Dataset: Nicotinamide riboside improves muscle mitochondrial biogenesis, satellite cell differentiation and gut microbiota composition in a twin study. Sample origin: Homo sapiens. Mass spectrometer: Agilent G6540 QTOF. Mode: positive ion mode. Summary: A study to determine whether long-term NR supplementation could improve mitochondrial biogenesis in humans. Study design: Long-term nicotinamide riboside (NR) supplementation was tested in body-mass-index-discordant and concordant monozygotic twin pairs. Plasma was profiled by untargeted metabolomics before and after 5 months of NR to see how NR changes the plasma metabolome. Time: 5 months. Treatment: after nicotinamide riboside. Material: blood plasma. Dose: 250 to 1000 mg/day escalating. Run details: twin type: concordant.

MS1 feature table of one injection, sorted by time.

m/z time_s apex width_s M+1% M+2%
294.843 200 7.9e2 4 - -
1173.432 200 6.4e2 6 - -
1556.252 200 4.7e2 6 - -
1052.489 200 4.1e2 5 - -
459.766 200 3.9e2 4 - -
503.334 201 1.8e3 9 33 21
1468.298 201 1.7e3 6 43 -
1386.336 201 1.3e3 7 - -
429.296 201 1.2e3 9 34 -
401.264 201 1.0e3 9 - -
1554.256 201 1.0e3 6 - -
546.726 201 9.5e2 7 - -
798.607 201 8.1e2 7 - -
1426.310 201 7.6e2 5 80 -
561.374 201 7.4e2 8 - -
1257.403 201 7.2e2 6 107 105
1258.901 201 6.5e2 4 115 -
635.412 201 6.5e2 9 - -
923.552 201 4.1e2 5 - -
1174.935 201 3.9e2 6 187 -
1552.761 201 3.8e2 5 223 -
1384.335 201 2.0e3 7 - -
547.359 201 1.1e3 9 - -
376.806 201 9.8e2 7 - -
879.572 201 7.8e2 6 - -
881.569 201 5.4e2 6 - -
605.402 201 5.2e2 7 - -
1216.912 201 4.8e2 4 197 -
1136.445 201 3.9e2 6 - -
80.993 202 1.4e3 9 - -
489.317 202 8.3e2 5 - -
679.432 202 5.7e2 4 - -
233.077 202 5.3e2 10 - -
372.260 202 4.7e2 9 - -
196.073 203 1.4e3 4 - -
954.502 203 8.2e2 4 - -
577.368 203 7.0e2 7 - -
265.131 203 6.0e2 7 - -
416.283 203 5.1e2 8 - -
431.280 203 4.4e2 7 - -
417.275 203 4.3e2 5 - -
882.498 205 1.7e3 2 - -
198.128 205 1.6e3 4 - -
901.432 205 1.5e3 2 - -
966.220 205 1.0e3 4 - -
947.285 205 8.4e2 4 - -
1303.803 205 5.0e2 2 - -
541.449 205 4.9e2 6 - -
203.061 205 4.5e2 6 - -
1006.080 205 2.2e3 4 - -
1010.072 205 1.7e3 3 - -
838.643 205 1.6e3 2 - -
817.716 205 1.5e3 2 - -
1004.083 205 1.5e3 4 - -
880.502 205 1.4e3 2 - -
166.086 205 1.2e3 4 - -
819.711 205 1.2e3 2 - -
903.429 205 1.2e3 3 - -
922.360 205 1.1e3 4 - -
708.350 205 1.1e3 5 32 98
985.149 205 1.1e3 4 - -
636.415 205 1.0e3 5 - -
821.708 205 9.3e2 2 - -
945.288 205 9.0e2 4 - -
964.219 205 8.8e2 4 - -
483.411 205 8.8e2 5 - -
784.283 205 8.6e2 4 - -
920.363 205 8.3e2 4 - -
798.782 205 8.0e2 2 - -
924.358 205 7.2e2 5 - -
905.428 205 7.0e2 4 - -
855.583 205 6.7e2 2 - -
926.357 205 6.6e2 2 - -
266.752 205 6.6e2 2 - -
941.293 205 6.4e2 4 - -
968.214 205 6.3e2 4 - -
794.791 205 6.2e2 2 - -
858.215 205 5.9e2 3 - -
800.779 205 5.7e2 4 - -
564.478 205 5.5e2 12 - -
311.314 205 5.0e2 6 - -
1014.073 205 4.6e2 4 - -
157.133 205 4.4e2 7 - -
780.286 205 4.4e2 2 - -
860.210 205 3.8e2 5 - -
334.693 206 2.0e3 6 - -
486.553 206 2.0e3 6 - -
558.488 206 1.6e3 5 - -
1012.072 206 1.3e3 3 - -
340.685 206 1.2e3 4 - -
55.989 206 1.0e3 4 - -
632.422 206 9.5e2 4 - -
782.286 206 8.8e2 3 - -
943.289 206 8.8e2 4 - -
1002.084 206 8.5e2 2 - -
712.344 206 7.8e2 4 - -
962.225 206 7.2e2 4 - -
1231.870 206 6.3e2 3 - -
706.353 206 6.2e2 4 - -
638.413 206 6.0e2 6 - -
758.574 206 6.0e2 4 - -
91.966 206 5.9e2 4 - -
786.277 206 5.5e2 4 - -
959.969 206 5.5e2 3 - -
1229.872 206 5.5e2 3 - -
644.495 206 5.3e2 5 - -
989.142 206 5.0e2 3 - -
381.337 206 4.9e2 7 - -
994.097 206 4.3e2 2 - -
195.185 206 4.1e2 6 - -
312.159 206 4.0e2 5 - -
338.688 206 2.2e3 13 - -
188.826 206 1.9e3 4 - -
412.621 206 1.8e3 4 - -
410.623 206 1.8e3 6 - -
484.555 206 1.7e3 11 - -
264.756 206 1.6e3 13 - -
560.484 206 1.5e3 5 - -
408.626 206 9.2e2 8 - -
340.351 206 8.9e2 4 - -
987.140 206 6.8e2 4 - -
571.460 206 6.5e2 6 - -
227.031 206 6.0e2 3 - -
556.490 206 6.0e2 6 - -
634.419 207 1.2e3 4 - -
562.483 207 1.0e3 5 - -
488.548 207 9.3e2 6 - -
990.106 207 4.1e2 2 - -
435.128 208 1.1e3 4 32 -
259.096 208 7.9e2 5 - -
490.549 208 4.9e2 6 - -
71.036 208 8.2e2 6 - -
299.137 210 8.1e2 3 - -
260.072 211 7.1e2 9 - -
414.619 211 6.4e2 12 - -
145.098 211 4.1e2 8 - -
116.891 212 1.2e3 15 - -
189.057 212 9.1e2 13 - -
219.068 212 7.9e2 5 - -
394.648 212 7.3e2 16 - -
316.320 212 5.8e2 11 - -
351.330 212 4.4e2 6 - -
225.034 212 1.3e3 9 - -
55.990 212 8.3e2 2 - -
708.349 212 5.5e2 4 - -
466.583 212 5.2e2 12 - -
166.086 212 4.3e2 11 - -
416.614 212 4.0e2 9 - -
943.286 212 4.0e2 9 - -
366.372 213 1.2e3 6 - -
225.036 213 1.1e3 12 - -
276.196 213 1.1e3 15 - -
468.580 213 8.2e2 18 - -
470.578 213 7.3e2 10 - -
271.972 213 7.1e2 4 - -
544.510 213 7.1e2 12 - -
1006.075 213 7.0e2 6 - -
269.977 213 6.9e2 5 - -
520.339 213 6.5e2 10 - -
620.441 213 5.4e2 9 - -
354.342 213 4.9e2 12 - -
180.102 213 4.5e2 3 - -
322.286 213 4.2e2 5 - -
1004.079 213 4.1e2 5 - -
786.203 213 3.8e2 4 - -
336.324 214 1.6e3 4 - -
285.007 214 1.4e3 2 - -
496.339 214 1.2e3 15 36 -
283.009 214 1.2e3 2 27 -
1008.074 214 8.0e2 5 - -
425.366 214 7.5e2 27 - -
301.119 214 7.2e2 6 - -
322.717 214 6.7e2 5 - -
334.308 214 5.5e2 9 - -
988.104 214 5.4e2 9 - -
472.576 214 5.3e2 15 - -
546.507 214 4.9e2 14 - -
320.962 214 4.8e2 6 - -
267.090 214 4.7e2 4 - -
926.349 214 4.4e2 5 - -
710.205 214 4.3e2 22 - -
473.084 214 4.3e2 5 - -
1014.062 214 4.2e2 2 - -
945.284 214 4.0e2 4 - -
664.456 214 1.3e3 9 23 -
600.468 214 1.1e3 38 - -
408.179 214 9.0e2 10 - -
1010.070 214 6.5e2 4 - -
101.059 214 6.0e2 4 - -
992.101 214 5.8e2 13 - -
1012.071 214 5.8e2 4 - -
338.141 214 5.4e2 6 - -
506.215 214 5.4e2 7 - -
266.106 214 5.3e2 7 - -
243.135 214 5.2e2 18 - -
292.902 214 5.1e2 5 - -
542.515 214 5.1e2 9 - -
522.358 214 4.3e2 4 - -
337.142 215 2.3e3 9 - -
312.156 215 9.9e2 12 - -
